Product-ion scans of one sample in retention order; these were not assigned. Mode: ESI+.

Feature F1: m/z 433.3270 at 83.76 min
```
210.9485 185
208.9518 116
149.0224 283
98.9837 1000
```

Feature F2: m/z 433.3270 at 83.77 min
```
416.3542 151
415.2506 330
322.8802 511
320.8476 730
318.9938 93
307.2377 128
293.1743 206
289.0822 920
275.0612 1000
210.9587 79
148.9471 174
141.0486 641
127.0734 606
99.0957 153
```

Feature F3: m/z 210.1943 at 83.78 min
```
194.1048 80
193.0549 263
169.0441 39
168.0873 30
165.1425 38
154.0576 146
153.0825 74
152.0431 61
151.0618 102
147.1041 31
140.1086 42
139.0481 1000
138.0735 370
113.0870 36
```

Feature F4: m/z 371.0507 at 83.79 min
```
355.0329 441
353.1724 464
352.4247 55
328.9560 1000
313.1739 100
311.0927 143
294.9330 134
259.1059 318
241.0741 111
203.1462 69
195.0565 238
161.0709 55
146.9932 73
128.9750 99
```

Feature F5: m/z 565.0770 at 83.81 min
```
548.3794 106
547.3912 433
546.4521 201
529.4146 34
507.3923 109
506.4093 49
505.3056 87
504.3461 46
502.4276 35
379.3045 33
370.9917 1000
309.3119 68
299.2856 50
281.2302 32
```

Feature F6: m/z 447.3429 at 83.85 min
```
431.0815 29
429.3507 32
307.2214 330
289.0594 1000
287.7150 20
148.9835 65
141.0602 654
99.0825 193
85.0571 180
```

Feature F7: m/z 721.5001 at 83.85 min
```
703.6460 381
685.8910 108
661.4653 321
597.6294 327
589.5763 64
580.5148 128
537.6861 87
515.6013 64
497.3942 69
483.4576 114
469.4051 88
239.1301 79
185.0340 116
183.9865 1000
```

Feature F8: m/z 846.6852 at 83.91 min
```
829.8257 374
828.6675 51
811.7716 75
787.6667 57
661.8101 48
608.6001 28
601.5337 213
575.5170 353
573.5378 322
551.5090 51
549.5137 276
547.5047 171
185.0475 72
184.0051 1000
```

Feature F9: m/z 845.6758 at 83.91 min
```
828.7417 135
827.7375 202
810.6926 23
786.7672 45
785.6182 41
704.6914 21
600.5404 22
574.5817 28
548.5792 38
185.9565 26
184.9887 145
184.0305 1000
```

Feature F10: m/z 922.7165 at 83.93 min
```
905.7219 384
904.6393 114
864.5748 38
863.5864 149
840.6510 39
838.5327 72
837.7611 1000
686.5912 87
649.5969 126
625.6323 70
623.5559 94
601.5574 114
577.5447 378
575.4867 81
```

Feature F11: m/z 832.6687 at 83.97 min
```
815.6340 24
814.7134 134
774.6274 23
773.4581 361
691.7285 62
649.6685 50
478.4530 24
355.0880 74
281.1021 21
267.0340 21
185.0794 30
184.0199 1000
```

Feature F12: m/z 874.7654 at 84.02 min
```
874.7631 50
857.7684 701
856.7253 44
839.8337 100
603.4980 164
602.2925 47
601.4968 1000
600.5636 44
577.4979 707
576.4747 39
575.4969 860
573.5482 37
184.9602 39
183.9559 152
```

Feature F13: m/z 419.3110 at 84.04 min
```
402.4095 107
401.2333 250
378.0861 61
377.0246 136
363.2135 48
360.4054 55
359.2609 57
293.1748 305
289.1285 87
275.0077 1000
261.1294 46
148.9263 97
127.1212 606
85.0528 164
```

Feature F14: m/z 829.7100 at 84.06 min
```
812.7847 212
787.5872 22
772.4796 46
771.4796 200
770.6714 36
689.6527 317
185.0018 102
183.9865 1000
```

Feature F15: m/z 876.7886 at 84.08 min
```
859.7799 238
841.7932 33
817.5708 69
735.6864 43
621.4778 35
605.5244 33
603.5337 682
602.5154 73
597.5331 41
579.5278 213
578.5066 77
577.5135 1000
576.5300 97
575.4393 207
```

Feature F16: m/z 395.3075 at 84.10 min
```
378.3472 156
377.3058 1000
359.2344 144
353.2487 51
349.2291 58
337.1849 86
336.2287 62
335.2632 218
333.3227 53
307.1810 69
293.1577 62
251.2396 50
237.2365 63
211.2300 65
```

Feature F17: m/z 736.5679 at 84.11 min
```
186.0762 112
185.0755 255
184.0720 1000
124.9988 27
```

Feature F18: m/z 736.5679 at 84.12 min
```
719.7241 59
718.5051 120
701.6998 49
700.6429 24
693.6039 27
678.6208 46
663.5105 91
595.4971 21
512.4670 36
498.4658 63
480.4525 24
186.0284 108
185.0410 231
184.0107 1000
```

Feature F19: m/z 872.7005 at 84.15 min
```
855.8121 616
854.8197 48
837.7922 55
608.4629 30
601.5695 128
599.4811 272
577.6133 61
575.5166 404
573.5269 134
551.5229 28
184.8334 53
183.9637 1000
```

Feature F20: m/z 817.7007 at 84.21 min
```
800.6868 22
799.6338 236
759.6345 32
676.6653 26
186.0191 61
184.9422 156
184.0093 1000
```

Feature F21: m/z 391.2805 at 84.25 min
```
374.2612 63
373.2078 103
331.2109 28
279.9250 29
279.0908 992
261.1730 216
166.9784 217
148.9463 1000
113.0741 314
```

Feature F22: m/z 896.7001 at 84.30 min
```
879.7963 1000
878.7207 77
861.7405 63
838.8003 94
837.6383 424
836.7490 116
811.6338 97
623.3577 52
601.5474 95
599.4897 498
597.5736 122
575.6793 52
551.4962 144
184.0158 449
```

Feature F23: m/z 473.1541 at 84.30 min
```
417.2162 187
361.1526 175
325.1593 34
305.0946 30
267.1200 40
237.0810 288
209.0783 22
195.0346 1000
167.1519 24
123.0408 28
116.9673 216
103.0747 87
```

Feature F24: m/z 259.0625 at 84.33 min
```
242.1342 441
241.1695 1000
217.0759 566
213.1775 115
203.1413 203
202.1674 287
199.1202 322
178.1071 107
175.0890 174
162.9505 180
158.0038 96
157.0393 229
133.1012 171
122.0874 112
```

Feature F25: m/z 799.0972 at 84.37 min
```
781.8370 276
780.9297 177
756.5397 223
755.4923 400
741.5487 132
740.5697 459
739.5446 1000
738.6715 68
658.6417 107
657.6263 326
605.0129 114
552.3162 58
414.3126 74
183.9908 763
```

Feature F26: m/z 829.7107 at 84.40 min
```
811.7219 235
771.6328 23
770.5217 119
769.6654 30
688.7219 49
185.0067 40
184.0224 1000
```

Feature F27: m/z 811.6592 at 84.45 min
```
793.6239 238
769.5074 22
753.5242 249
752.6245 459
751.8928 95
671.5624 28
628.5181 82
627.6583 30
618.0002 32
552.4750 27
538.4915 39
537.5529 38
184.9916 34
183.9601 1000
```

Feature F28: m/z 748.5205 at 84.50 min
```
731.5776 24
730.4935 230
705.6072 33
624.6058 27
607.5349 81
605.4580 20
388.3478 22
385.2185 463
364.2162 1000
183.9756 180
```

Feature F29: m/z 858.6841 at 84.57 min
```
841.7300 36
840.6366 105
800.5919 31
799.5208 120
798.5256 25
717.7032 44
602.6144 27
601.7177 33
594.4692 34
196.1046 20
184.0452 1000
```

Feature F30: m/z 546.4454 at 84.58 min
```
529.4353 1000
528.5639 750
511.4477 69
510.4478 72
503.4968 71
489.4547 68
488.5166 264
487.2206 191
486.2896 104
484.5572 70
447.3688 964
384.0978 64
325.2046 62
310.2422 71
```

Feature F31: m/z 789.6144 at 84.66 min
```
772.5040 22
771.6174 162
747.5540 96
746.5085 24
731.5397 71
730.5356 31
729.5594 56
727.7098 26
649.4634 154
648.4706 53
184.9453 167
183.9677 1000
```

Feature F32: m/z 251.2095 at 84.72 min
```
234.2169 381
233.1128 679
215.2658 150
209.0788 124
194.1198 367
193.1153 230
192.0537 159
191.0487 490
179.1244 242
154.0944 1000
153.1629 121
139.1231 240
138.1143 131
124.0506 143
```

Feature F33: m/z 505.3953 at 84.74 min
```
505.3938 775
488.3390 492
487.3240 1000
459.4906 81
455.5425 93
448.3364 91
447.3769 270
445.3447 510
429.4645 80
393.3495 103
361.2289 169
343.1549 110
195.1384 92
123.0646 97
```

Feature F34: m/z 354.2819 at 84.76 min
```
337.2043 282
336.3354 65
175.0650 646
103.0706 1000
```

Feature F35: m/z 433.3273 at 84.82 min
```
322.9107 40
320.9168 41
210.9483 326
208.9513 225
149.0220 429
100.1114 23
98.9835 1000
```

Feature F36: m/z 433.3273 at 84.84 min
```
416.3266 206
415.2491 200
373.2079 101
322.8926 609
320.8826 729
307.2572 228
293.1666 273
289.1015 877
275.0594 1000
149.0363 153
141.0753 727
127.0828 528
99.1375 106
85.0624 330
```

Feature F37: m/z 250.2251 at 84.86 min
```
233.1440 89
232.1484 150
208.1674 77
193.9937 28
193.1069 534
192.2258 44
191.1271 78
190.0641 375
179.0886 270
178.1172 539
153.0979 364
152.1327 33
140.0934 173
138.0697 1000
```

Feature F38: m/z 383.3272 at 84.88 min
```
383.3251 497
366.1565 145
365.2437 1000
347.3061 81
341.2106 71
327.1169 333
325.2191 94
323.1382 197
273.2253 74
271.0376 136
253.1420 70
247.1958 416
239.1418 116
163.1974 143
```

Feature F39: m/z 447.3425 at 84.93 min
```
431.1273 35
429.2946 21
307.0786 247
289.0232 1000
148.9519 70
141.0262 684
99.0788 182
85.0903 183
```

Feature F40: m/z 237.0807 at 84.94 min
```
196.0378 946
195.0345 528
178.1199 91
173.1080 22
157.8403 25
157.0304 25
135.9810 30
134.9785 36
119.0281 25
117.9706 392
116.9672 1000
98.1162 26
94.0850 25
91.9342 22
```

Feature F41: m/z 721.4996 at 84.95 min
```
704.5282 106
703.5170 398
687.5242 106
663.5250 91
661.4447 341
647.8368 88
597.5044 418
591.3411 110
589.3953 90
580.5372 141
537.6945 94
393.2884 92
185.1588 258
184.0260 1000
```

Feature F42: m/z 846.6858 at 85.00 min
```
829.7764 232
828.7357 90
811.7072 30
787.5787 24
661.6731 24
601.5419 114
575.5198 240
573.5060 262
551.6619 42
549.4979 188
547.5500 77
184.9606 58
183.9945 1000
```

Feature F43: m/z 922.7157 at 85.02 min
```
905.8325 297
904.6515 88
863.7064 94
838.4000 40
837.7061 1000
686.4045 61
649.5775 109
625.5192 53
623.5977 43
603.4961 52
601.6136 43
577.5127 263
576.4960 42
575.5200 49
```

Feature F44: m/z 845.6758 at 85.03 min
```
845.6881 107
828.8053 119
827.6266 147
786.8635 27
785.6055 36
704.7902 30
600.5190 33
599.3972 27
574.5476 29
548.5753 40
547.4282 20
186.0446 22
184.9940 177
183.9845 1000
```

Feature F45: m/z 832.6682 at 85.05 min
```
816.1025 22
814.7975 111
774.5649 56
773.5094 386
772.3650 23
691.7109 54
649.6704 52
594.4073 27
576.4574 24
356.0108 32
355.0459 144
281.0772 39
185.0246 45
183.9737 1000
```

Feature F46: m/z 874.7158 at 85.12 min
```
857.7340 703
856.7637 48
839.8088 105
815.6206 32
603.5226 151
601.5342 1000
600.5380 38
579.6297 31
577.5133 697
576.5015 83
575.4962 902
573.5704 43
184.9793 41
183.9772 172
```

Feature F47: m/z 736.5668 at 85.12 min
```
736.5613 21
186.0761 112
185.0754 261
184.0719 1000
```

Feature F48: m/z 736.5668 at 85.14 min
```
719.4830 78
718.4890 104
678.4877 40
677.4232 21
663.4436 58
612.6525 29
552.6100 22
498.3896 31
186.0336 160
184.9508 316
183.9994 1000
```

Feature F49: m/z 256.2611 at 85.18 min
```
239.1084 463
238.2189 974
214.1593 187
213.1108 77
210.2270 131
199.0735 64
198.0439 303
197.0641 220
196.0723 1000
179.0954 83
168.1306 81
153.1479 98
141.1557 125
128.1446 167
```

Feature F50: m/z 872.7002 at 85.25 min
```
855.8595 501
854.5676 44
837.6882 42
608.4642 30
601.6306 75
599.4798 201
577.4596 52
576.4189 20
575.5031 272
573.4728 88
504.4499 25
185.0621 24
184.0215 1000
```

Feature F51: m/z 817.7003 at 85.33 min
```
799.6359 241
775.6803 27
759.5731 22
758.5573 44
757.5686 24
676.6445 38
185.9916 60
184.9962 175
184.0188 1000
```

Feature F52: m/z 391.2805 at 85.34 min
```
374.3226 47
373.3551 109
332.0369 21
331.2995 36
279.1068 958
261.1520 183
260.2990 58
221.2033 21
167.0781 151
149.0037 1000
113.1065 301
71.0803 104
```

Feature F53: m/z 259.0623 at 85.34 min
```
259.0630 1000
242.1904 12
222.0375 11
217.0163 119
216.1737 16
216.1480 22
202.1578 47
199.1210 15
175.1466 14
175.1102 14
159.9898 12
156.9594 80
116.9673 14
114.9127 97
```

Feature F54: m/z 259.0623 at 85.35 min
```
242.1753 635
241.1323 1000
223.1981 118
217.0722 432
213.0339 206
202.1513 279
201.0655 93
199.1296 373
189.1278 122
163.1048 117
156.9893 123
155.1303 136
129.0422 107
121.0843 133
```

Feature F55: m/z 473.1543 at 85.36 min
```
417.2159 216
399.1954 22
361.1532 129
305.0914 27
267.1173 40
255.1187 28
237.0809 359
209.0760 30
195.0344 1000
167.1524 33
134.9775 38
116.9671 218
104.0782 25
103.0745 109
```

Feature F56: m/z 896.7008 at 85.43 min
```
879.7588 1000
878.6890 126
861.8760 58
838.7441 82
837.6659 533
836.6547 97
811.7136 113
713.7064 78
601.6014 49
599.5184 402
597.6104 112
575.6086 85
551.5073 172
184.0843 315
```

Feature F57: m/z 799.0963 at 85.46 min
```
781.6318 410
780.6471 128
763.4625 64
756.5056 299
755.4993 469
741.5782 67
740.5737 427
739.5266 1000
675.6008 69
658.6027 141
657.5588 359
615.5828 64
414.2744 72
184.0150 740
```

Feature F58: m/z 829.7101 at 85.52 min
```
811.7083 265
771.5189 42
770.5221 129
769.6193 53
688.7007 52
646.5603 25
184.0050 1000
```

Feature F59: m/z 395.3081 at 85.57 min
```
378.1821 319
377.2294 1000
359.2983 121
349.1169 61
338.2558 69
337.1334 118
335.1858 318
307.1171 79
305.2607 94
283.1226 66
223.0676 94
209.1869 83
195.1894 65
151.0414 84
```

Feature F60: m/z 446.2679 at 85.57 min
```
360.0244 272
356.7462 132
342.0172 162
141.0169 123
100.1114 1000
```

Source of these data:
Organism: Mus musculus
Material: lung
Method: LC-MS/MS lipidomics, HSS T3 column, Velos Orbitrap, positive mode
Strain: C57BL/6J
Title: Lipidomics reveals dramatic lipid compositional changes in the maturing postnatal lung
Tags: lipidomics, metabolomics, lung, development, proteomics
